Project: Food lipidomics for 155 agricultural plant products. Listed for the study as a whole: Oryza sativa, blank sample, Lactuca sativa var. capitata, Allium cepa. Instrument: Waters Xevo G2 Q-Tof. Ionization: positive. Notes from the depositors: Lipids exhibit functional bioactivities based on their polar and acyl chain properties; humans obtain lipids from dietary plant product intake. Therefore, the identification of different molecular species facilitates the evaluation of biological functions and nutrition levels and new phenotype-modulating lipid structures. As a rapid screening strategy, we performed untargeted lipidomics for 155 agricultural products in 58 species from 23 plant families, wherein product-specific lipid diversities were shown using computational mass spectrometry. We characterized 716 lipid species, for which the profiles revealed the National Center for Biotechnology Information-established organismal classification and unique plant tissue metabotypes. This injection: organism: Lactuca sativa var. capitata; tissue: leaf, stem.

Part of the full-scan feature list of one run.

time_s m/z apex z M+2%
154 636.427 1.6e3 - -
156 828.540 6.1e3 1 17
158 786.494 1.1e4 - -
159 282.222 3.6e3 1 -
162 601.425 1.1e5 1 10
162 583.416 8.3e3 1 11
162 600.418 4.4e4 - -
162 228.197 9.0e3 1 -
162 193.158 1.8e3 - -
163 211.168 1.2e3 - -
165 805.544 2.0e3 - -
166 804.542 3.9e3 1 -
167 762.494 1.2e4 1 11
167 800.509 1.7e3 1 -
170 228.196 6.5e3 - -
172 284.295 3.1e4 1 2
174 848.581 1.3e3 - -
175 611.464 1.1e3 - -
176 310.312 6.3e3 1 -
176 776.506 2.6e3 1 12
176 806.542 2.1e3 - -
176 311.314 1.5e3 - -
176 1066.893 1.3e3 1 -
176 773.516 1.2e3 - -
177 812.545 2.5e3 - -
177 829.511 1.3e3 - -
177 824.548 3.5e3 1 -
177 796.546 1.4e3 - -
177 359.318 1.4e3 - -
178 611.466 1.3e3 - -
178 441.377 1.2e3 - -
179 794.530 1.5e3 - -
179 813.514 1.7e3 - -
182 600.415 3.4e4 - -
182 601.421 2.5e4 1 6
183 851.593 2.1e3 1 -
184 434.806 2.4e3 2 -
184 442.803 1.4e3 2 -
185 808.547 4.6e3 1 -
185 585.428 4.1e3 - -
187 391.284 1.3e5 1 5
187 149.026 3.0e4 1 -
187 167.037 1.8e4 1 -
187 279.161 1.6e4 1 -
187 209.083 7.1e3 - -
187 584.420 4.5e3 - -
187 413.266 4.3e3 - -
187 798.579 3.8e3 - -
187 450.358 3.6e3 1 -
187 280.162 3.4e3 - -
187 251.130 3.3e3 - -
187 191.074 2.5e3 - -
187 449.337 2.2e3 - -
187 804.533 1.7e3 - -
187 261.148 1.7e3 - -
189 463.380 2.4e3 - -
189 395.367 1.9e3 1 -
190 371.315 2.8e3 - -
190 592.453 1.8e3 - -
190 424.792 1.3e3 - -
192 430.804 1.9e3 - -
192 754.499 1.2e3 - -
192 856.521 4.5e4 1 20
192 826.593 3.7e3 1 20
192 796.546 2.4e3 1 -
192 800.541 1.5e3 - -
193 422.807 1.4e3 - -
193 851.599 1.2e3 - -
193 784.545 7.6e3 1 -
195 580.457 3.8e3 1 -
196 383.368 7.0e3 1 -
196 585.419 2.4e3 1 -
196 848.594 1.2e3 - -
197 255.210 2.1e3 1 -
197 395.366 9.9e3 - -
197 1171.835 1.6e3 1 47
197 592.455 1.1e4 1 6
197 312.328 2.7e3 - -
198 597.413 3.2e3 1 -
198 738.506 6.4e3 1 16
199 584.422 2.0e3 - -
200 338.341 1.3e5 1 3
200 675.675 3.5e4 1 -
200 321.316 4.3e3 1 -
200 425.798 1.9e3 - -
201 850.596 2.1e3 1 -
201 585.430 2.1e3 - -
202 858.534 1.3e4 1 -
202 599.418 1.7e3 - -
202 808.541 1.6e3 - -
204 397.382 4.2e4 1 4
204 594.471 2.7e4 1 -
204 874.542 9.6e3 - -
204 857.516 6.0e3 - -
204 597.490 4.2e3 - -
204 598.488 2.8e3 - -
204 776.525 1.5e3 1 -
208 568.426 3.4e4 1 -
208 953.564 6.0e3 - -
208 419.318 2.1e3 - -
208 551.423 3.5e4 1 11
210 724.488 4.4e4 1 -
210 834.535 3.4e4 - -
210 765.517 1.1e4 - -
210 707.463 7.3e3 - -
210 757.523 1.3e3 - -
212 954.611 5.0e5 1 19
212 571.470 2.1e4 - -
212 761.510 1.3e4 - -
212 614.484 9.6e3 - -
212 775.536 6.0e3 - -
212 850.544 5.4e3 1 -
212 833.515 4.9e3 - -
212 446.371 1.5e3 - -
216 778.534 7.3e5 1 -
216 781.544 2.1e4 - -
218 762.525 5.1e4 1 13
218 573.485 3.8e4 1 -
218 737.492 3.1e4 1 -
218 746.503 1.4e4 - -
218 740.519 9.8e3 - -
218 1525.039 3.2e3 - -
220 726.503 1.0e5 1 -
220 709.477 2.0e4 1 -
220 1487.006 1.6e4 1 -
220 598.489 1.1e4 - -
220 766.537 8.9e3 - -
220 788.546 2.8e3 - -
220 750.529 1.4e3 - -
220 1437.988 1.3e3 - -
222 852.555 8.1e4 - -
222 835.529 7.8e4 - -
222 956.626 5.3e4 1 -
222 754.534 3.5e4 1 -
222 552.426 6.6e3 - -
222 577.513 5.1e3 - -
222 768.538 4.3e3 - -
222 838.534 2.4e3 - -
222 1463.008 1.6e3 1 -
224 1490.016 5.9e3 - -
224 872.599 2.4e3 - -
227 780.550 1.3e6 1 -
227 792.558 1.0e6 1 -
227 613.480 1.3e5 1 10
227 1568.087 5.5e4 - -
227 783.559 3.3e4 1 -
227 795.569 3.1e4 1 -
227 1560.092 1.4e4 - -
227 335.259 1.3e4 - -
227 833.582 8.0e3 - -
227 776.536 7.5e3 - -
227 1486.029 1.6e3 - -
229 738.504 2.8e5 1 -
229 764.541 8.3e4 1 -
229 575.502 7.4e4 1 9
229 747.515 5.3e4 1 -
229 702.504 4.1e4 1 -
229 1465.023 2.5e4 1 42
229 1518.048 1.9e4 - -
229 1477.011 1.8e4 - -
229 1527.056 1.6e4 - -
229 743.537 1.4e4 - -
229 1513.031 1.1e4 - -
229 685.479 1.1e4 1 -
229 1422.978 7.2e3 1 -
229 741.521 6.8e3 - -
229 838.599 3.3e3 1 15
229 1530.070 2.6e3 - -
229 767.556 2.3e3 - -
229 1512.051 1.6e3 - -
229 1517.058 1.4e3 - -
229 750.527 1.3e3 - -
231 932.627 1.1e5 - -
231 1491.035 2.7e4 1 41
231 599.503 1.4e4 - -
231 711.495 1.3e4 - -
231 1450.007 5.1e3 - -
231 700.484 3.9e3 1 -
231 690.506 2.9e3 - -
231 780.396 1.9e3 - -
231 1495.046 1.7e3 - -
231 1439.002 1.7e3 - -
231 431.382 1.2e3 - -
233 728.518 4.2e4 1 -
233 429.372 2.2e4 - -
233 768.553 1.4e4 1 -
233 806.570 1.2e4 1 8
233 554.514 8.7e3 - -
235 1468.040 5.5e3 - -
235 1537.102 4.7e3 - -
237 756.552 8.6e5 1 12
237 1538.118 3.4e4 1 -
237 1515.114 3.4e3 - -
240 782.567 9.9e5 1 13
240 714.505 1.8e5 1 -
240 794.576 5.6e4 1 -
240 744.552 3.6e4 1 12
240 1496.074 2.3e4 1 40
240 1564.128 2.2e4 1 -
240 1428.017 1.2e4 1 28
242 740.521 3.1e5 - -
242 704.522 5.6e4 1 -
242 742.528 4.0e4 - -
242 1480.039 2.4e4 1 42
242 575.502 2.1e4 1 -
242 1469.061 2.0e4 1 82
242 1522.091 1.8e4 1 47
242 687.494 1.3e4 1 -
242 1443.043 9.0e3 - -
242 840.625 3.6e3 - -
242 603.528 1.6e3 - -
242 1467.050 1.4e3 - -
242 1457.051 1.3e3 - -
244 935.650 8.1e4 - -
246 733.557 6.1e3 - -
246 690.507 1.8e3 - -
248 808.584 3.6e4 1 -
248 770.571 2.4e4 1 -
248 766.538 7.2e3 - -
248 1540.131 6.6e3 1 42
248 792.567 1.8e3 - -
250 758.568 1.2e6 1 12
250 1516.135 4.2e4 1 -
250 1519.144 6.3e3 - -
250 798.612 1.4e3 - -
252 716.521 4.8e5 1 12
252 1432.041 6.0e4 1 44
252 1474.085 4.6e4 1 41
252 796.591 3.0e4 1 -
252 758.472 1.1e4 - -
252 961.662 9.8e3 - -
252 816.624 6.2e3 1 8
254 1500.101 2.6e3 1 62
254 1543.144 2.1e3 1 -
257 742.537 2.7e4 1 -
257 1458.055 1.2e3 1 -
257 706.537 1.2e3 - -
257 888.634 1.2e3 - -
259 630.507 5.2e4 1 -
261 784.583 9.6e4 1 13
261 768.555 1.8e4 1 -
261 430.377 9.5e3 - -
261 613.481 7.6e3 - -
261 431.384 4.6e3 - -
261 551.422 2.2e3 1 -
263 810.599 3.1e4 1 16
263 732.551 5.6e3 1 25
263 925.515 1.1e3 - -
265 772.586 2.4e4 1 13
265 730.534 4.9e3 1 -
267 962.679 2.1e4 1 19
269 907.521 9.9e4 1 40
269 569.432 1.8e3 - -
269 814.559 1.2e3 1 -
270 906.510 5.2e3 - -
270 762.594 1.9e3 1 -
272 405.369 2.7e3 1 -
273 632.524 8.5e4 1 11
273 637.480 4.4e3 - -
273 674.567 3.7e3 - -
273 673.549 2.7e3 - -
273 653.451 2.1e3 - -
273 896.670 1.7e3 - -
273 337.272 1.5e3 - -
275 615.497 1.2e4 1 -
275 798.601 4.1e3 1 -
277 744.553 2.0e4 1 9
277 598.492 3.6e3 - -
277 446.369 1.8e3 - -
279 786.599 8.3e4 1 14
279 597.483 5.1e3 - -
279 825.626 1.5e3 - -
280 537.535 1.1e4 1 -
281 808.584 2.5e3 - -
282 814.629 2.8e3 - -
283 626.570 3.6e3 1 -
283 908.523 3.3e3 - -
283 906.512 1.2e3 - -
286 613.476 3.4e3 - -
286 796.586 2.0e3 - -
286 335.257 1.8e3 - -
286 313.274 1.6e3 - -
287 608.524 4.2e4 1 -
287 429.372 2.5e4 1 3
287 817.659 8.0e3 - -
287 770.568 3.8e3 1 -
290 634.539 6.1e4 1 10
290 842.671 2.7e4 1 -
290 596.524 8.2e3 1 10
290 591.497 7.7e3 1 -
290 337.274 3.1e3 - -
290 680.617 2.5e3 - -
290 816.565 1.2e3 - -
292 573.486 8.2e3 1 3
292 445.366 7.3e3 1 -
292 838.636 3.7e3 1 -
292 675.566 2.3e3 - -
292 676.580 1.6e3 - -
292 864.649 1.4e3 - -
293 812.616 1.2e4 1 -
293 599.502 7.6e3 1 -
293 617.513 7.1e3 1 -
293 639.497 2.0e3 - -
294 423.426 1.1e3 - -
297 610.584 1.2e3 - -
297 826.634 2.8e3 - -
297 640.585 1.1e3 - -
298 391.283 1.5e3 - -
298 826.670 1.3e3 - -
298 660.556 1.3e3 - -
299 842.593 1.7e3 - -
299 667.608 1.7e3 - -
299 800.617 2.6e3 - -
299 534.460 3.1e3 1 -
299 667.598 1.4e3 - -
299 998.724 1.3e3 - -
299 666.604 3.4e3 - -
300 550.483 1.8e3 1 -
300 533.456 8.2e3 - -
300 778.538 1.6e3 1 -
300 801.612 1.3e3 1 -
300 999.725 1.1e3 - -
300 463.411 1.8e3 - -
300 801.632 1.3e3 - -
300 759.576 3.6e3 - -
300 757.558 1.4e3 - -
301 810.599 6.7e3 1 -
301 830.673 3.3e3 - -
302 663.453 3.4e4 1 9
302 680.480 1.1e4 1 11
302 772.585 6.3e3 1 16
302 721.504 6.1e3 1 20
302 856.683 3.4e3 1 11
302 909.537 3.3e3 1 33
302 908.528 2.3e3 - -
302 843.595 1.2e3 - -
304 610.539 1.7e5 1 10
304 313.273 1.8e4 1 -
304 337.273 1.2e4 1 -
304 615.495 8.2e3 1 8
304 593.514 7.8e3 - -
304 798.598 5.5e3 - -
304 652.582 5.4e3 1 -
304 651.566 3.2e3 - -
304 631.469 2.8e3 1 -
304 638.571 2.4e3 1 -
304 263.236 2.3e3 - -
304 1208.007 1.9e3 - -
304 624.553 1.8e3 1 -
304 680.579 1.4e3 - -
306 170.129 1.2e3 - -
307 575.502 2.7e4 1 9
307 852.649 3.9e3 1 26
307 535.471 1.6e3 1 -
307 409.385 1.5e3 - -
308 565.566 9.6e3 1 -
308 636.555 2.5e3 1 -
308 570.440 1.7e3 - -
310 814.631 1.3e4 1 13
310 885.556 5.0e3 1 28
311 654.602 2.5e4 1 -
311 1548.148 7.3e3 - -
311 951.599 2.2e3 - -
313 893.542 2.9e5 1 40
313 680.618 2.5e4 - -
313 1573.157 6.6e3 1 100
315 892.536 2.0e4 - -
315 824.616 1.6e4 1 -
315 871.569 3.0e3 - -
315 1000.737 2.2e3 - -
317 845.693 1.6e4 1 -
317 798.601 9.0e3 1 -
317 1018.749 5.9e3 - -
317 788.618 2.8e3 1 -
319 812.616 1.8e4 1 -
319 1044.764 6.1e3 - -
321 866.664 9.3e3 1 17
321 952.585 2.0e3 - -
323 551.502 4.7e3 1 14
323 844.603 1.9e3 - -
323 586.542 1.9e3 - -
323 445.368 1.9e3 - -
323 624.631 1.3e3 - -
324 429.372 1.8e4 1 8
325 638.609 1.0e4 1 7
326 552.432 1.0e4 1 -
326 748.620 1.8e3 - -
326 664.624 1.5e4 1 10
326 451.448 2.9e3 1 -
326 976.739 1.5e3 - -
327 668.618 8.5e3 1 -
327 694.634 6.3e3 1 -
327 391.285 1.4e3 - -
327 856.664 1.2e3 - -
328 695.648 2.5e3 - -
328 722.678 1.4e3 - -
328 784.657 1.4e3 - -
328 749.627 3.3e3 1 -
328 535.428 2.3e3 - -
328 620.560 1.2e3 1 -
